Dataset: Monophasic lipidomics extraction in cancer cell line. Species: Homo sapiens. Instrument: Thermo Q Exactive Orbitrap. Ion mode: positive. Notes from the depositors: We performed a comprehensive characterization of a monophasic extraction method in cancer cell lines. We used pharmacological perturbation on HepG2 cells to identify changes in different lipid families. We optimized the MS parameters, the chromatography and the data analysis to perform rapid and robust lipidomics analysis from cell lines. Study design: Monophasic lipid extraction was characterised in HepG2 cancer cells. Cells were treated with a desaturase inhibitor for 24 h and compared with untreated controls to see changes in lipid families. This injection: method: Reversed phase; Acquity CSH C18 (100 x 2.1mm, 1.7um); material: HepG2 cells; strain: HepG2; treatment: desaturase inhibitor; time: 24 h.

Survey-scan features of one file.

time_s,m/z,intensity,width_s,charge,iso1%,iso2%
828,795.3149,3.4e5,5,3,223,-
828,794.1501,2.6e5,7,-,-,-
828,1039.5999,2.3e5,7,1,63,-
828,777.7026,2.0e5,6,-,-,-
829,495.4406,9.2e5,5,1,29,-
829,919.6352,8.3e5,8,1,62,22
829,577.5192,7.0e5,12,1,39,-
829,549.4875,2.0e6,9,1,44,-
829,521.4560,1.5e6,7,1,44,-
830,842.6700,1.8e6,9,1,37,13
830,1065.6106,4.3e5,9,-,-,-
830,548.4747,3.4e5,7,-,-,-
830,942.7894,1.9e5,7,-,-,-
830,822.3684,1.9e5,9,-,-,-
831,946.7833,1.4e6,5,1,69,-
831,945.6508,1.4e6,10,1,54,19
831,732.5988,5.8e5,6,1,51,-
831,820.1370,2.6e5,8,1,65,-
832,806.7982,3.8e5,5,-,-,-
832,841.6672,2.8e6,9,-,-,-
832,803.7116,3.2e5,7,-,-,-
832,1024.8294,3.2e5,8,1,57,-
832,822.8255,2.8e5,9,-,-,-
833,523.4723,9.6e5,8,1,33,9
833,547.4721,8.2e5,8,-,-,-
833,830.7315,2.7e5,4,1,42,-
833,1066.6122,2.0e5,11,-,-,-
833,369.3511,3.1e6,4,1,30,4
833,902.8157,1.4e6,9,-,-,-
833,828.7020,4.4e5,9,-,-,-
834,867.6823,2.6e6,10,1,60,25
834,971.6668,1.3e6,9,-,-,-
834,1091.6259,4.1e5,10,1,61,-
834,821.8069,3.2e5,5,-,-,-
834,573.4873,3.0e5,7,-,-,-
834,960.8003,2.9e5,10,-,-,-
834,829.7288,2.4e5,9,-,-,-
835,928.8315,6.9e5,9,1,69,-
836,972.6698,7.0e5,11,1,40,-
836,847.6474,2.0e5,4,-,-,-
837,852.7983,1.1e6,9,1,60,20
837,367.3354,6.5e5,6,1,32,-
837,872.6808,5.6e5,15,1,57,-
837,787.6789,5.3e5,5,1,43,-
837,893.6980,1.4e6,9,1,58,-
837,520.5085,2.7e5,32,1,46,-
837,915.7432,2.7e5,14,-,-,-
838,884.7684,3.5e6,10,1,61,-
838,910.7844,3.4e6,13,1,68,-
838,873.8608,4.1e5,8,1,39,-
838,872.8400,2.9e5,14,-,-,-
838,889.7263,2.7e5,9,1,73,-
838,997.6826,8.0e5,9,1,61,-
838,1117.6414,2.5e5,8,1,53,-
838,959.8661,2.5e5,5,-,-,-
840,806.7954,1.4e6,4,1,54,-
840,893.8992,9.6e5,4,1,70,22
840,1047.6983,7.3e5,4,1,61,-
840,907.9131,6.2e5,4,1,68,-
840,1077.9286,4.5e5,7,1,77,37
840,1021.6805,4.1e5,4,1,65,-
840,978.8457,3.9e5,4,1,57,-
840,992.8616,4.8e6,5,1,70,-
840,901.7235,4.5e6,4,1,66,-
840,966.8454,3.3e6,5,1,74,-
840,953.7543,2.5e6,6,1,66,26
840,1006.8770,2.0e6,6,1,70,-
840,943.7126,1.6e6,5,1,63,-
840,1018.8777,1.5e6,7,1,82,-
840,980.8619,1.5e6,5,1,66,-
840,832.8110,1.1e6,6,1,60,-
840,917.6978,9.5e5,5,1,71,-
840,964.8295,8.2e5,6,1,70,-
840,1051.9113,7.9e5,7,1,70,30
840,919.9137,7.6e5,6,1,71,30
840,1032.8931,6.8e5,5,1,75,-
840,969.7279,6.3e5,6,1,63,26
840,933.9303,4.6e5,6,1,86,-
840,1025.8947,3.6e5,4,1,68,-
840,990.8479,3.3e5,5,1,52,-
840,1167.6574,2.8e5,4,-,-,-
840,1073.7157,2.3e5,5,1,86,-
842,813.6938,3.3e6,6,1,55,14
842,974.8148,2.1e6,18,1,83,-
842,829.6681,6.1e5,6,1,56,19
842,881.8296,2.9e5,8,-,-,-
842,933.6504,2.8e5,9,1,62,-
842,563.5031,2.4e5,8,1,41,-
842,535.4716,2.3e5,7,1,51,-
843,839.7095,5.2e6,8,1,59,18
843,577.5186,1.1e6,6,1,39,-
843,855.6831,1.0e6,8,1,69,30
843,963.8179,6.9e5,14,-,-,-
843,959.6657,5.3e5,8,1,52,23
843,894.8078,4.9e5,5,1,78,-
843,664.6023,3.6e5,8,1,50,24
843,868.7934,2.8e5,5,1,69,-
843,921.8263,2.5e5,3,-,-,-
843,920.8200,2.3e5,5,-,-,-
844,561.4875,2.0e5,6,1,38,-
845,882.7031,4.9e5,7,-,-,-
845,955.8469,2.9e6,5,-,-,-
845,960.8009,2.8e5,4,1,64,-
846,956.8599,3.8e6,8,1,55,-
846,860.8568,2.7e5,8,-,-,-
846,1026.8477,2.3e5,8,1,66,-
846,865.7249,3.5e6,9,1,62,18
846,881.6985,7.4e5,8,-,-,-
846,1000.8318,5.9e5,15,1,83,-
846,479.3924,4.8e5,46,-,-,-
846,985.6830,4.3e5,9,1,51,23
846,764.5736,4.0e5,20,-,-,-
846,883.7035,2.1e5,9,1,34,-
847,730.5829,3.2e5,5,1,58,-
847,907.7138,2.9e5,6,-,-,-
847,941.7571,2.1e5,10,1,67,-
848,369.3513,3.3e6,5,1,32,4
848,690.6183,2.4e6,5,1,52,13
848,891.7408,1.6e6,6,1,63,23
848,716.6339,8.8e5,4,1,61,16
848,263.2689,7.8e5,21,1,15,-
848,365.3201,7.0e5,4,1,28,-
848,382.8654,5.8e5,7,-,-,-
848,301.1405,5.7e5,18,-,-,-
848,262.9066,3.8e5,8,-,-,-
848,413.2657,2.1e5,17,-,-,-
849,366.2634,1.9e6,22,1,23,-
849,955.7718,1.4e6,9,1,65,25
849,966.8471,7.3e5,4,-,-,-
849,249.2532,4.7e5,21,1,13,-
849,1035.9134,3.2e5,5,1,34,-
849,971.7452,3.1e5,4,1,69,26
849,281.1647,2.1e5,19,-,-,-
849,765.5774,2.1e5,21,-,-,-
849,493.4076,2.1e5,17,-,-,-
849,908.7172,2.0e5,7,1,43,-
849,968.8625,5.3e6,6,1,66,34
849,929.7554,5.2e6,5,1,65,23
849,994.8785,3.7e6,6,1,75,29
849,982.8785,2.3e6,6,1,62,23
849,1008.8942,1.6e6,5,1,69,27
849,919.7147,1.4e6,5,1,67,26
849,945.7295,1.1e6,5,1,71,29
849,940.8305,8.7e5,7,1,63,-
849,380.2791,6.3e5,22,-,-,-
849,1023.6981,6.3e5,5,1,65,-
849,1049.7135,5.7e5,4,1,64,25
849,1143.6579,3.2e5,3,-,-,-
849,925.8998,2.6e5,3,-,-,-
849,945.9306,2.1e5,5,-,-,-
849,899.7155,1.9e5,3,-,-,-
850,478.3890,1.6e6,46,-,-,-
850,962.8159,9.0e5,14,-,-,-
850,884.8426,5.2e5,9,1,66,-
850,919.9121,3.0e5,3,-,-,-
850,917.7560,2.7e5,5,-,-,-
850,971.9453,2.4e5,5,1,74,-
850,933.9313,2.2e5,3,-,-,-
851,936.7999,3.1e6,14,1,65,-
851,973.6828,1.3e6,4,1,53,-
851,832.8125,7.7e5,4,1,65,-
851,947.6680,5.7e5,3,1,53,-
851,887.8845,2.2e5,4,-,-,-
852,858.8258,1.1e6,6,1,54,-
852,999.7003,7.5e5,15,-,-,-
853,869.6981,4.3e6,11,1,62,-
853,827.7809,9.8e5,3,1,70,-
853,806.7296,4.8e5,7,-,-,-
854,603.5345,3.3e6,6,1,45,13
854,523.4718,3.3e6,6,1,48,-
854,843.6831,2.5e6,6,1,40,21
854,880.8251,1.0e6,6,1,44,-
854,856.7333,8.4e5,13,-,-,-
854,823.1284,5.7e5,4,-,-,-
854,801.6931,5.1e5,4,-,-,-
854,807.7290,4.0e5,3,-,-,-
854,866.8142,2.7e6,6,1,68,22
854,742.6493,2.1e6,5,1,49,-
854,831.7442,1.8e6,5,1,76,40
854,850.8850,6.9e5,6,-,-,-
855,849.8407,2.7e6,7,-,-,-
855,1020.8950,1.4e6,10,1,70,19
855,850.4145,1.2e6,6,-,-,-
855,875.4515,1.0e6,3,1,59,-
855,874.0942,8.2e5,5,1,85,-
855,805.7282,7.8e5,6,-,-,-
855,1034.9081,5.7e5,10,-,-,-
855,850.1171,2.3e5,4,-,-,-
856,871.7013,9.8e5,12,-,-,-
857,874.6454,9.6e5,13,-,-,-
857,819.7273,2.9e5,7,-,-,-
858,874.8563,2.5e6,7,1,70,-
858,551.5038,2.0e6,9,1,43,7
858,874.8988,1.8e6,9,1,56,-
858,857.7597,1.2e6,6,1,70,34
858,680.4806,3.3e5,6,-,-,-
859,601.5192,1.5e6,6,1,56,-
859,386.3775,9.3e5,5,-,-,-
859,1002.8463,9.2e5,14,1,68,-
859,875.4463,8.1e5,7,-,-,-
